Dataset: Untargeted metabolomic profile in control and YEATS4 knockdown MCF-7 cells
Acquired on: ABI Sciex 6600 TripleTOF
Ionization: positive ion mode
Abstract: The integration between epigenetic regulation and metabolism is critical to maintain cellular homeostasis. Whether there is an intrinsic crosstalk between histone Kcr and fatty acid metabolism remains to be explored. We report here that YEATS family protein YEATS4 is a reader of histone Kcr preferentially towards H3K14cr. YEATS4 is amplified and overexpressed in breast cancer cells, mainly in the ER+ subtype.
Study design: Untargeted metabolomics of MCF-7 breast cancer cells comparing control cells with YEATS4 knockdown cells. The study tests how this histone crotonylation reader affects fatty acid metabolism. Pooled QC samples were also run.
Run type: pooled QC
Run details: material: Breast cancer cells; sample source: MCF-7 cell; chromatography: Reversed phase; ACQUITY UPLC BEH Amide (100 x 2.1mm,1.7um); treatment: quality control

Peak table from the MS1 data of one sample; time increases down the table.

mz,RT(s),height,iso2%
368.080,365,1.6e3,-
601.212,365,1.6e3,-
897.327,365,1.6e3,-
384.078,366,1.2e4,-
545.205,366,6.3e3,-
404.147,366,5.9e3,-
750.274,366,5.6e3,-
706.278,366,4.4e3,-
471.171,366,4.3e3,-
969.423,366,4.1e3,-
902.366,366,3.4e3,-
383.082,366,3.2e3,-
728.290,366,2.9e3,-
369.074,366,2.5e3,-
640.198,366,2.5e3,-
352.131,366,2.0e3,-
367.216,366,1.7e3,-
712.323,366,1.6e3,-
448.160,367,1.3e4,-
320.105,367,8.9e3,-
279.169,367,4.4e3,-
400.057,367,3.8e3,-
237.000,367,3.5e3,-
931.389,367,3.3e3,-
909.392,367,2.6e3,-
536.188,367,2.6e3,-
403.151,367,2.3e3,-
440.077,367,2.0e3,-
218.147,367,2.0e3,-
399.060,367,2.0e3,-
563.213,367,2.0e3,-
270.155,367,1.7e3,-
432.240,367,1.6e3,-
643.198,367,1.6e3,-
70.067,367,1.5e4,-
115.091,367,1.1e4,-
455.204,367,7.6e3,-
114.058,367,5.0e3,-
220.074,367,4.9e3,-
385.144,367,3.6e3,-
457.159,367,2.5e3,-
272.029,367,1.8e3,-
138.056,367,1.7e3,-
68.051,367,1.7e3,-
388.135,367,1.6e3,-
214.066,368,9.2e3,-
841.444,368,7.3e3,-
380.124,368,5.9e3,-
152.036,368,2.3e3,-
386.142,368,2.0e3,-
178.064,369,7.7e3,-
116.073,369,6.1e3,-
841.439,369,6.0e3,-
350.134,369,4.4e3,-
132.081,369,3.8e3,-
724.270,369,2.8e3,-
1107.664,369,2.4e3,34
308.104,369,2.4e3,-
128.074,369,2.2e3,-
745.444,369,1.7e3,-
467.153,369,7.5e3,-
658.403,369,4.4e3,-
483.130,369,4.1e3,-
151.051,369,4.0e3,-
547.319,369,2.1e3,-
533.125,369,2.0e3,-
554.331,369,1.7e3,-
304.173,370,1.2e4,-
211.152,370,4.6e3,-
495.165,370,3.7e3,-
462.199,370,2.7e3,-
231.105,370,2.0e3,-
879.489,370,1.6e3,-
646.199,370,1.1e4,-
668.181,370,1.0e4,-
98.986,370,8.2e3,-
320.049,370,6.8e3,-
88.042,370,5.8e3,-
439.120,370,5.4e3,-
429.073,370,5.2e3,-
461.101,370,3.1e3,-
1114.283,370,3.0e3,-
398.221,370,2.5e3,-
391.173,370,2.3e3,-
775.717,370,1.9e3,-
273.094,370,1.8e3,-
313.127,370,1.5e3,-
883.250,371,1.1e4,-
690.166,371,1.0e4,-
684.151,371,1.0e4,-
475.102,371,1.0e4,-
176.997,371,8.8e3,-
921.196,371,8.2e3,-
173.026,371,7.4e3,-
905.229,371,6.5e3,-
706.132,371,6.2e3,-
899.215,371,6.1e3,-
469.084,371,5.2e3,-
62.062,371,5.1e3,-
233.085,371,5.1e3,-
687.156,371,4.7e3,-
251.133,371,4.1e3,-
357.226,371,2.8e3,-
826.535,371,2.6e3,-
476.251,371,2.1e3,-
959.156,371,1.9e3,-
404.127,371,1.8e3,-
687.658,371,1.6e3,-
943.180,372,8.1e3,-
965.165,372,6.2e3,16
712.146,372,5.7e3,-
927.210,372,5.4e3,-
734.133,372,3.4e3,-
702.381,372,3.2e3,-
728.121,372,3.0e3,-
413.771,372,2.6e3,-
698.149,372,2.6e3,-
1158.247,372,2.3e3,-
981.135,372,2.1e3,-
987.155,372,1.6e3,-
111.077,372,9.5e3,-
93.047,372,6.2e3,-
949.191,372,5.3e3,-
95.063,372,5.0e3,-
401.079,372,3.9e3,-
971.180,372,3.3e3,-
166.059,372,2.0e3,-
614.365,372,1.6e3,-
808.178,373,3.0e3,-
384.204,373,2.7e3,-
333.074,374,1.5e4,-
293.096,374,4.8e3,-
263.097,374,4.3e3,-
285.080,374,4.2e3,-
203.057,374,3.1e3,-
256.103,374,2.3e3,-
436.165,374,1.6e3,-
175.125,374,1.6e3,-
147.619,374,1.6e3,-
214.066,374,8.1e3,-
186.014,374,5.6e3,-
169.064,374,4.7e3,-
192.031,374,2.6e3,-
355.055,374,2.3e3,-
83.062,375,1.0e4,-
317.195,375,6.7e3,-
312.128,375,4.6e3,-
116.074,375,3.5e3,-
161.097,375,3.2e3,-
101.074,375,3.1e3,-
171.101,375,2.6e3,-
430.178,375,1.6e3,-
246.190,376,1.0e4,-
645.829,376,7.8e3,-
418.256,376,7.6e3,-
362.097,376,4.2e3,-
656.818,376,2.7e3,-
175.078,376,2.2e3,-
201.022,376,1.8e3,-
405.159,377,8.7e3,-
292.082,377,5.9e3,-
276.130,377,4.4e3,-
490.193,377,4.2e3,-
830.451,377,3.1e3,-
356.086,377,2.0e3,-
653.150,378,1.5e4,21
307.162,378,1.4e4,-
637.179,378,1.3e4,28
245.068,378,1.2e4,-
177.039,378,7.6e3,-
144.015,378,7.4e3,-
347.062,378,7.4e3,-
688.139,378,6.0e3,-
371.329,378,3.1e3,-
702.416,378,2.8e3,-
288.076,378,2.4e3,-
272.081,378,2.3e3,-
323.117,378,2.2e3,-
109.079,378,2.0e3,-
519.104,378,2.0e3,-
1017.230,378,2.0e3,-
684.232,378,1.6e3,-
961.251,378,1.6e3,-
118.907,378,1.6e3,-
273.065,378,1.6e3,-
74.026,378,1.4e4,-
479.092,378,7.7e3,-
659.165,378,7.7e3,-
133.063,378,2.8e3,-
340.094,378,2.8e3,-
664.139,378,2.5e3,-
982.229,378,2.4e3,-
414.179,378,2.3e3,-
351.129,378,2.2e3,-
322.084,378,2.1e3,-
650.235,378,2.0e3,-
838.201,378,1.6e3,-
745.440,379,1.7e4,10
417.224,379,1.5e4,-
332.080,379,1.1e4,-
613.185,379,8.0e3,-
369.227,379,4.7e3,-
675.132,379,4.2e3,-
697.117,379,2.6e3,-
129.662,379,2.6e3,-
635.168,379,2.1e3,-
679.379,379,2.0e3,-
1004.215,379,2.0e3,-
102.935,379,1.8e3,-
673.368,379,1.7e3,-
1026.194,379,1.7e3,-
715.362,379,1.7e3,-
343.135,380,1.6e4,-
476.180,380,7.7e3,-
289.059,380,5.0e3,-
391.234,380,5.0e3,-
681.144,380,3.3e3,-
467.240,380,2.8e3,-
388.195,380,2.2e3,-
249.117,380,2.0e3,-
370.028,380,1.7e3,-
537.188,380,1.6e3,-
325.124,380,1.3e4,-
171.081,380,6.0e3,-
358.141,380,6.0e3,-
360.163,380,5.8e3,-
304.126,380,5.4e3,-
163.065,380,5.1e3,-
255.107,380,2.9e3,-
517.267,380,2.2e3,-
534.165,380,1.9e3,-
462.196,380,1.8e3,-
327.016,380,1.6e3,-
383.092,380,1.5e3,-
381.094,381,1.1e4,-
416.238,381,9.4e3,-
74.061,381,4.7e3,-
373.223,381,3.8e3,-
610.293,381,3.4e3,-
160.084,381,3.4e3,-
364.140,381,2.4e3,-
357.227,381,2.3e3,-
299.183,381,1.9e3,-
284.170,382,4.1e3,-
132.080,382,3.4e3,-
321.136,382,2.9e3,-
588.309,382,1.9e3,-
573.845,382,1.8e3,-
355.024,382,1.1e4,-
70.067,382,6.9e3,-
359.022,382,5.1e3,-
279.170,382,4.4e3,-
662.120,382,1.9e3,-
474.192,383,1.7e4,-
162.118,383,1.2e4,-
459.186,383,9.3e3,-
288.130,383,6.2e3,-
385.139,383,6.0e3,-
437.205,383,4.7e3,-
476.265,383,3.7e3,-
496.172,383,3.2e3,-
324.131,383,3.0e3,-
201.023,383,2.2e3,-
323.159,383,2.0e3,-
327.021,383,1.9e3,-
152.075,383,1.6e3,-
144.069,384,4.2e3,-
304.198,384,3.7e3,-
146.122,384,2.1e3,-
355.210,384,1.8e3,-
368.036,384,1.8e3,-
272.181,384,7.4e3,-
284.173,384,3.1e3,-
387.214,384,2.9e3,-
457.128,384,2.4e3,-
129.070,384,2.1e3,-
443.228,384,1.9e3,-
252.116,385,9.8e3,-
352.068,385,4.7e3,-
172.077,385,3.6e3,-
140.006,385,2.3e3,-
429.212,385,2.0e3,-
530.231,385,1.7e3,-
280.103,385,9.3e3,-
198.091,385,8.7e3,-
348.084,385,4.0e3,-
131.965,385,3.5e3,-
433.221,385,3.4e3,-
951.530,385,2.9e3,-
951.328,385,2.8e3,-
427.156,385,1.9e3,-
347.205,386,7.7e3,-
220.902,386,5.1e3,-
378.190,386,1.8e3,-
98.073,386,1.7e3,-
415.159,387,1.3e4,-
260.182,387,1.2e4,-
431.133,387,6.9e3,-
201.207,387,4.1e3,-
393.176,387,3.0e3,-
296.077,387,2.3e3,-
931.493,387,1.6e3,-
125.094,387,1.6e3,-
219.105,387,6.0e3,-
1083.618,387,2.4e3,-
1059.603,387,1.6e3,-
502.281,387,1.6e3,-
759.443,388,3.5e3,22
214.066,388,3.2e3,-
545.350,388,3.1e3,-
362.099,388,2.5e3,-
316.160,388,1.8e3,-
387.203,389,4.9e3,-
807.432,389,2.9e3,-
784.490,389,2.6e3,-
474.275,389,2.5e3,-
380.225,389,2.5e3,-
187.078,389,2.1e3,-
563.309,389,2.0e3,-
227.109,390,9.1e3,-
171.101,390,2.0e3,-
285.130,390,7.6e3,-
256.104,390,7.4e3,-
495.201,390,5.3e3,-
551.266,390,4.7e3,-
222.900,390,4.6e3,-
233.923,390,4.0e3,-
473.219,390,3.6e3,-
270.155,390,2.3e3,-
511.175,390,1.8e3,-
178.064,390,1.8e3,-
937.481,390,1.7e3,-
789.755,390,1.6e3,-
323.077,390,1.6e3,-
529.284,391,3.6e3,-
235.101,391,3.1e3,-
531.214,391,2.5e3,-
355.947,391,1.8e3,-
215.089,391,1.6e3,-
513.145,392,3.6e3,-
267.105,392,2.7e3,-
260.062,392,4.3e3,-
536.132,392,3.6e3,-
634.357,392,3.4e3,-
235.921,392,3.2e3,-
241.137,392,2.5e3,-
498.287,392,1.8e3,-
516.212,392,1.8e3,-
276.129,393,1.3e4,-
399.202,393,1.1e4,-
316.163,393,1.1e4,-
622.305,393,7.1e3,8
249.117,393,5.6e3,-
600.322,393,4.5e3,-
103.958,393,3.7e3,-
445.173,393,2.7e3,-
638.279,393,2.1e3,-
558.118,393,2.1e3,-
582.271,393,1.9e3,-
314.087,393,1.7e3,-
236.652,394,4.2e3,-
298.114,394,2.9e3,-
169.139,394,1.8e3,-
560.296,394,1.8e3,-
417.226,394,6.7e3,-
373.094,394,6.0e3,-
359.170,394,4.8e3,-
342.179,394,3.6e3,-
444.262,394,3.5e3,-
353.951,394,3.3e3,-
355.105,394,3.0e3,-
144.986,394,2.9e3,-
412.714,394,2.7e3,-
1095.591,394,2.0e3,-
435.102,394,1.7e3,-
1181.070,394,1.7e3,-
262.113,394,1.6e3,-
373.224,395,8.7e3,-
204.093,395,6.1e3,-
387.168,395,5.2e3,-
363.165,395,5.2e3,-
548.297,395,2.9e3,-
355.107,395,2.7e3,-
409.151,395,2.3e3,-
186.082,395,2.2e3,-
222.061,395,2.2e3,-
105.956,395,2.1e3,-
389.066,395,2.0e3,-
699.397,395,1.7e3,-
451.075,395,1.6e3,-
419.204,396,8.2e3,-
488.257,396,3.0e3,-
175.125,396,2.9e3,-
474.279,396,2.7e3,-
733.322,396,2.5e3,-
473.777,396,2.5e3,-
345.097,397,9.9e3,-
388.209,397,4.7e3,-
606.189,397,2.0e3,-
365.122,397,1.7e3,-
